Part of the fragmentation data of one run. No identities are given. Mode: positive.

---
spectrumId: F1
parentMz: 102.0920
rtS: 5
peak_mz: [60.0452, 102.0892, 60.0812, 84.0794, 58.0654]
y: [100, 80, 12, 2, 1]

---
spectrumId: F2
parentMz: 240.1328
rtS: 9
peak_mz: [240.1351, 127.0851, 180.9774, 158.0128, 85.0411, 98.9769, 223.1183, 164.0756, 157.9725, 195.1208, 198.0873, 149.0205, 199.0368, 223.1575, 198.9987, 89.0628, 138.9682, 222.1163]
y: [100, 49, 27, 26, 18, 16, 12, 8, 8, 8, 8, 7, 6, 6, 4, 4, 4, 4]

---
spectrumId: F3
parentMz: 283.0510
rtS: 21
peak_mz: [177.0410, 114.9653, 265.1363, 71.0385, 88.0633, 141.0686, 151.0608, 223.1019, 181.0905, 212.0921, 171.0271, 181.0779, 241.1028, 237.1067, 229.1314, 177.0868, 133.0813, 283.0535]
y: [100, 23, 20, 18, 18, 14, 13, 10, 10, 10, 10, 9, 8, 8, 8, 7, 7, 7]

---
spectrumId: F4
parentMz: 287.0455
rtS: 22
peak_mz: [203.1382, 181.0362, 179.0368, 112.8967, 252.2076, 245.1591, 227.0861, 270.1299, 269.1679, 237.1067, 161.0864, 205.0508, 270.2122, 241.0978, 241.1341, 144.1016, 215.1263, 88.0649]
y: [100, 78, 69, 67, 50, 47, 45, 43, 42, 29, 28, 27, 24, 23, 23, 22, 22, 21]

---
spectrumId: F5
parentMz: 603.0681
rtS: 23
peak_mz: [292.8750, 308.8491, 112.8950, 294.8722, 504.8064, 166.9501, 114.8926, 520.8141, 136.9403, 324.8836, 341.0206, 268.8308, 276.9063, 296.8770, 504.8389, 234.9167, 504.8697, 422.8643]
y: [100, 96, 88, 85, 80, 62, 59, 55, 54, 42, 39, 36, 35, 35, 34, 34, 34, 32]

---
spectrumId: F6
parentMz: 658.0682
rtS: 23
peak_mz: [292.8734, 294.8741, 112.8956, 316.9185, 136.9393, 218.9418, 276.9009, 268.8308, 493.9804, 296.8708, 114.8929, 234.9217, 546.7744, 278.8963, 300.9435, 496.9137, 270.8252, 329.9717]
y: [100, 71, 61, 50, 46, 37, 34, 33, 30, 29, 29, 26, 24, 21, 21, 19, 19, 19]

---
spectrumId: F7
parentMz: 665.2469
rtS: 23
peak_mz: [318.9231, 665.2469, 566.7515, 292.8752, 564.9271, 482.9312, 500.8576, 112.8958, 484.7231, 294.8739, 218.9447, 605.2258, 566.9053, 302.9421, 138.9378, 270.8277, 300.9447, 136.9376]
y: [100, 88, 88, 68, 61, 61, 60, 59, 58, 56, 54, 53, 53, 51, 51, 48, 47, 47]

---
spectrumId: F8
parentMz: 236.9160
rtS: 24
peak_mz: [138.9380, 136.9397, 236.9159, 96.9224]
y: [100, 54, 37, 4]

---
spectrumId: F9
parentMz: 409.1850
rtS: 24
peak_mz: [409.1844, 310.8474, 114.8929, 112.8951, 212.8708, 136.9399, 308.8492, 234.9149, 210.8712, 268.8311, 138.9401, 236.9183, 326.9632, 212.9702, 276.9036, 309.0116, 228.9860, 332.8902]
y: [100, 29, 11, 7, 6, 5, 3, 3, 2, 2, 1, 1, 1, 1, 1, 1, 1, 1]

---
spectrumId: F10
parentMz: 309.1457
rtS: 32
peak_mz: [309.1451, 112.8947, 210.8744, 291.1882, 291.1403, 227.1088, 136.9412, 248.9403, 144.9272, 291.2072, 265.1134, 249.1214, 246.8920, 181.0832, 149.0602, 251.0934, 249.1848, 226.9816]
y: [100, 12, 6, 5, 3, 3, 3, 3, 3, 2, 2, 2, 2, 1, 1, 1, 1, 1]

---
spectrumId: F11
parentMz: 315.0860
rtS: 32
peak_mz: [315.0843, 243.1097, 273.1338, 233.0333, 297.2512, 149.0628, 150.9767, 297.1250, 297.1881, 298.1620, 185.1283, 241.1190, 227.1174, 298.2095, 269.1202, 265.1841, 279.2314, 149.0999]
y: [100, 14, 12, 10, 9, 9, 8, 8, 8, 7, 7, 6, 6, 5, 5, 5, 5, 5]

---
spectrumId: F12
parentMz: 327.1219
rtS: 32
peak_mz: [98.9848, 174.9917, 250.9994, 267.0706, 245.0364, 295.2215, 152.0622, 286.1187, 228.0951, 292.1983, 245.0793, 112.8907, 162.8943, 121.1111, 229.1390, 229.1020, 249.1748, 233.0446]
y: [100, 89, 85, 62, 28, 17, 16, 16, 14, 14, 13, 12, 12, 12, 11, 11, 11, 10]

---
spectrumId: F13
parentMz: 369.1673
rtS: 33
peak_mz: [369.1681, 286.9624, 136.9383, 271.0558, 112.8951, 287.0469, 309.0550, 351.2526, 287.1175, 105.0684, 279.0075, 295.1451, 287.0803, 337.2038, 322.9991, 309.0277, 114.8901, 351.2169]
y: [100, 6, 6, 5, 4, 4, 4, 4, 3, 3, 3, 2, 2, 2, 2, 2, 2, 2]

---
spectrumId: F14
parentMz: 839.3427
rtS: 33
peak_mz: [453.1666, 425.1360, 839.3397]
y: [100, 40, 13]

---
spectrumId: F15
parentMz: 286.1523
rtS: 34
peak_mz: [201.0544, 135.0439, 115.0543, 143.0489, 171.0424, 173.0604, 159.0448, 209.1175, 251.1988, 112.0737, 251.1297, 151.1002, 69.0709, 269.2115, 269.1701, 185.0947, 86.0983, 251.1613]
y: [100, 20, 18, 15, 14, 6, 4, 3, 3, 3, 2, 2, 2, 2, 2, 1, 1, 1]

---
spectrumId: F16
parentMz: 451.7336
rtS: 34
peak_mz: [416.3136, 415.2991, 434.3475, 434.3237, 398.3162, 353.0639, 434.3016, 246.1470, 415.3183, 323.2734]
y: [100, 32, 24, 20, 15, 14, 12, 9, 6, 3]

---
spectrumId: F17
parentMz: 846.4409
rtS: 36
peak_mz: [415.2117, 432.2383, 846.4427, 119.0859, 281.1388, 135.0807, 397.2012, 295.1186, 413.8961]
y: [100, 57, 24, 12, 10, 4, 3, 3, 1]

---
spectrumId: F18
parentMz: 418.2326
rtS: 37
peak_mz: [119.0857, 120.0881, 121.0916, 400.2175, 383.2298, 401.2111, 122.0946, 383.3154, 136.0854, 135.0822, 383.1398, 284.1549, 133.0674, 297.1178, 327.1750, 267.1319, 129.0509, 111.0460]
y: [100, 98, 33, 15, 11, 10, 10, 9, 7, 7, 6, 6, 6, 5, 5, 4, 4, 4]

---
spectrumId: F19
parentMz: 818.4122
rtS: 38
peak_mz: [415.2107, 432.2378, 818.4064, 387.1806, 404.2069, 119.0852, 281.1370, 135.0790, 295.1170, 267.1194, 453.1666, 397.2112]
y: [100, 62, 41, 27, 14, 8, 6, 3, 2, 1, 1, 1]

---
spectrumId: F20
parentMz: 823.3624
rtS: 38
peak_mz: [437.1934, 823.3672, 409.1625, 453.1687, 433.2314, 455.1709, 409.2351]
y: [100, 45, 19, 12, 1, 1, 1]

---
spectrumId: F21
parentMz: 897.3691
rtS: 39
peak_mz: [453.1644, 483.1660, 897.3688, 482.1636, 454.1717, 455.1594, 437.1983, 481.1662, 483.2634, 483.2411, 455.1787, 482.2037]
y: [100, 59, 31, 4, 3, 2, 2, 2, 2, 2, 2, 1]

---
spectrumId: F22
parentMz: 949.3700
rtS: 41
peak_mz: [453.1670, 535.1701, 949.3746, 889.3548, 867.3842, 475.1465, 437.1976]
y: [100, 33, 31, 15, 5, 5, 2]

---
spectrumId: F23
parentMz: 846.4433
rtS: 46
peak_mz: [415.2120, 432.2388, 846.4441, 119.0858, 281.1391, 135.0804, 397.2005, 295.1181]
y: [100, 38, 18, 10, 8, 3, 2, 2]

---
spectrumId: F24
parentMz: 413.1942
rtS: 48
peak_mz: [413.1967, 133.0646, 279.1212, 263.1256, 115.0753, 396.3000, 377.2945, 395.1898, 395.3222, 111.0440, 151.0787, 293.1949, 129.0579, 353.0240, 69.0370, 395.2867, 199.1172, 133.0960]
y: [100, 70, 52, 21, 16, 10, 9, 9, 6, 5, 4, 4, 4, 3, 3, 3, 3, 3]

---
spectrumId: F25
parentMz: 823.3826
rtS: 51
peak_mz: [437.1922, 823.3779, 409.1702, 453.1671, 455.1681, 438.1953, 454.1682, 408.1840, 439.1962, 407.1828, 409.2383, 408.1372]
y: [100, 86, 47, 22, 18, 11, 9, 8, 8, 6, 5, 1]

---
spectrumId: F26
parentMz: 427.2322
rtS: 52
peak_mz: [427.2331, 59.0627, 410.3163, 119.0870, 409.3051, 391.3322, 373.3166, 284.1812, 391.3158, 344.9689, 262.9720]
y: [100, 18, 1, 1, 1, 1, 1, 1, 1, 1, 1]

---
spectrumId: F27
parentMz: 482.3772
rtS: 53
peak_mz: [465.3578, 447.3477, 429.3376, 482.3812, 411.3268, 401.3428, 419.3500, 279.2319, 387.3288, 393.3157, 383.3351, 422.2225, 315.2306, 277.2159, 317.2487, 405.3321, 331.2632, 305.2445]
y: [100, 91, 82, 50, 37, 27, 12, 10, 9, 8, 6, 6, 5, 4, 3, 3, 3, 3]

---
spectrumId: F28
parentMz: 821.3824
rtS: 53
peak_mz: [437.1927, 407.1820, 821.3883, 453.1680, 479.2426, 543.1662, 423.1531, 435.1649]
y: [100, 84, 62, 47, 3, 2, 1, 1]

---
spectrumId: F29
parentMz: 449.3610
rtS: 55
peak_mz: [393.0863, 337.0250, 449.3648, 431.3559, 260.9924, 413.3440, 163.0153, 59.0642, 431.3177, 147.1189, 389.3579, 403.3345, 367.1420, 141.0716, 389.3359, 371.3267, 301.2697, 413.3145]
y: [100, 43, 23, 15, 10, 7, 5, 4, 4, 3, 3, 3, 3, 3, 3, 2, 2, 2]

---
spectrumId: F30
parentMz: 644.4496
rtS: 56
peak_mz: [230.2473, 644.4522, 366.1405, 365.1374, 609.4615]
y: [100, 49, 11, 9, 1]

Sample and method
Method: positive mode
Run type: pooled QC
Dataset: Metabolomics Workbench ST000753 - GNPS - Comparison of the metabolome and lipidome of wild type and mdx/mTR mice
Tags: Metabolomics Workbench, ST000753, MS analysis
